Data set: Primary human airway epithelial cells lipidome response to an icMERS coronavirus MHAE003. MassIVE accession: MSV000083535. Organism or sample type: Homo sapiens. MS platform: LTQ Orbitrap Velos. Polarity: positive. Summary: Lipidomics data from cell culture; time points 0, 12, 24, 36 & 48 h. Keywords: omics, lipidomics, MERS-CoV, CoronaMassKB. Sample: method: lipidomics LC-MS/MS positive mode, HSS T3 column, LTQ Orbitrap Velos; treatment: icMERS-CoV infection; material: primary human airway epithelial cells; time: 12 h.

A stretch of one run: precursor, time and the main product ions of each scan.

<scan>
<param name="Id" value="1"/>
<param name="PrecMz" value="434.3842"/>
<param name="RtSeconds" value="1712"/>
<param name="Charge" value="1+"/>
<mz_array>323.120 378.443 320.994 376.429 377.427 190.936 390.435 325.207 392.684 391.390 125.095 209.091 151.163 322.272 399.379 133.029 418.430 137.169 362.399 311.322 324.310 168.086</mz_array>
<intensity_array>100.0 76.1 65.6 59.7 36.9 31.3 27.6 25.9 25.6 23.7 23.7 22.4 21.7 20.6 19.7 19.0 18.2 18.1 17.7 16.7 16.3 15.8</intensity_array>
</scan>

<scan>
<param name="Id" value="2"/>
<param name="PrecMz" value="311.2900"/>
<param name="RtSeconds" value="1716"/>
<mz_array>293.358 167.207 143.106 137.129 165.196 149.181 269.277 135.148 207.218 139.157</mz_array>
<intensity_array>100.0 13.7 9.9 9.1 8.8 5.6 4.3 3.0 2.8 2.3</intensity_array>
</scan>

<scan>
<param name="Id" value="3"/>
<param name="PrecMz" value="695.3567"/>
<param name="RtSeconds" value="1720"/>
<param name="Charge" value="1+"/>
<mz_array>677.643 639.516 593.502 594.622 595.638 597.660 537.561 678.687 676.630 635.692 637.599 596.588 659.451 634.970 571.551 583.623 686.215 611.572 555.049 481.499 619.698 636.595</mz_array>
<intensity_array>100.0 96.6 91.4 90.8 71.3 36.4 26.3 20.1 15.4 14.9 14.8 13.2 12.0 10.2 9.5 8.7 8.0 7.5 6.8 6.4 6.0 5.3</intensity_array>
</scan>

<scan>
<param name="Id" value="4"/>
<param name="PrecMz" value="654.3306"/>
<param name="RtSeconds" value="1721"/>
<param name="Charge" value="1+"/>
<mz_array>654.339 171.138 227.200 228.204 172.141 637.302 229.206 598.278 173.143 297.278 597.274 354.362 223.163 408.231 573.317 114.082 578.575 549.009</mz_array>
<intensity_array>100.0 40.1 31.4 24.4 19.3 13.0 7.2 6.0 2.9 2.6 2.5 2.3 1.5 1.4 1.4 1.3 1.3 1.3</intensity_array>
</scan>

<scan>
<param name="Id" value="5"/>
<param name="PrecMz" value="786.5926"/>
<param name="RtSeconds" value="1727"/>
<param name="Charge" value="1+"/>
<mz_array>311.294 184.073 133.086 177.112</mz_array>
<intensity_array>100.0 49.4 10.0 2.0</intensity_array>
</scan>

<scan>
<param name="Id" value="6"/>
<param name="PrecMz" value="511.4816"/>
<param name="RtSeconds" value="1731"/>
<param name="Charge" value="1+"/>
<mz_array>493.488 494.529 453.524 427.470 455.427 502.918 451.496 385.393 481.724 435.157 423.405 227.228 428.400 454.553 443.497 371.373 426.664 479.496 452.369 393.450 448.395 441.854</mz_array>
<intensity_array>100.0 50.2 30.5 24.7 22.9 21.3 21.0 19.5 11.6 11.5 11.3 7.8 7.3 7.1 6.9 6.8 6.7 6.6 6.3 6.0 6.0 5.5</intensity_array>
</scan>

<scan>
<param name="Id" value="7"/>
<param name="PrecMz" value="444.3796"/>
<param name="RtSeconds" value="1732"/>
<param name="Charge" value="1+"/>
<mz_array>388.208 311.293 300.325 426.430 318.204 109.101 296.331 188.126 307.262 287.268 233.822 111.061 283.209 183.237 228.102 268.908 167.044 206.132 147.823 91.944 148.139</mz_array>
<intensity_array>100.0 83.2 57.0 56.1 43.4 38.1 33.6 31.6 25.2 24.4 24.1 23.9 22.4 21.7 21.4 21.1 19.9 19.6 19.4 19.1 18.6</intensity_array>
</scan>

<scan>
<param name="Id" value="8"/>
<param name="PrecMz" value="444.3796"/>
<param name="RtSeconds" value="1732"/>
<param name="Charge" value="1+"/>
<mz_array>427.468 388.477 318.334 345.401 409.492 384.460 399.485 387.348 381.381 398.729 382.053 370.383 385.821 354.430 359.346 415.328 223.281 360.374 191.239 192.092 392.402 342.750</mz_array>
<intensity_array>100.0 65.1 47.9 23.2 22.3 21.4 19.1 18.1 15.9 15.6 11.8 10.7 9.4 9.3 8.9 8.3 8.3 7.4 7.2 6.9 6.7 6.1</intensity_array>
</scan>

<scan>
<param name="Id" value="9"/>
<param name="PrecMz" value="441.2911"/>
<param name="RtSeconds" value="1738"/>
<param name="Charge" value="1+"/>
<mz_array>385.229 441.291</mz_array>
<intensity_array>100.0 63.1</intensity_array>
</scan>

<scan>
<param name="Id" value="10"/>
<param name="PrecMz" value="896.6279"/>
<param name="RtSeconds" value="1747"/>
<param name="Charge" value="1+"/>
<mz_array>227.249 199.184 879.866 878.924 228.133 459.475 487.498 711.832 725.729 503.521 331.335 531.561 243.269 199.931 547.554</mz_array>
<intensity_array>100.0 62.2 36.7 7.0 5.2 5.1 3.7 3.6 3.0 2.9 2.9 2.5 2.4 2.1 2.0</intensity_array>
</scan>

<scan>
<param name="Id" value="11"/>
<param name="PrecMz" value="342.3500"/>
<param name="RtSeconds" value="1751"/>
<mz_array>324.379 282.338 300.332 325.172 297.331 306.305 281.324 307.357 288.287 95.086 169.175 283.356 109.141 301.147 111.114 225.108</mz_array>
<intensity_array>100.0 44.1 38.2 18.4 14.3 11.5 10.1 6.3 5.8 5.5 3.8 3.7 2.6 2.3 2.3 2.1</intensity_array>
</scan>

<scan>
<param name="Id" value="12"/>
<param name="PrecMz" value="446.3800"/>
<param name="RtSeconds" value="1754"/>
<mz_array>430.222 428.510 429.460 427.796 383.462 401.456 320.358 390.446 410.684 437.314 370.397 334.930 373.232 341.298 382.676 190.184 297.370 400.737 418.508 319.311 304.337 351.307</mz_array>
<intensity_array>100.0 67.8 60.6 21.3 18.7 13.6 13.5 13.1 11.4 10.9 7.8 7.4 7.0 6.9 6.9 6.5 6.5 6.3 6.3 5.7 5.2 5.2</intensity_array>
</scan>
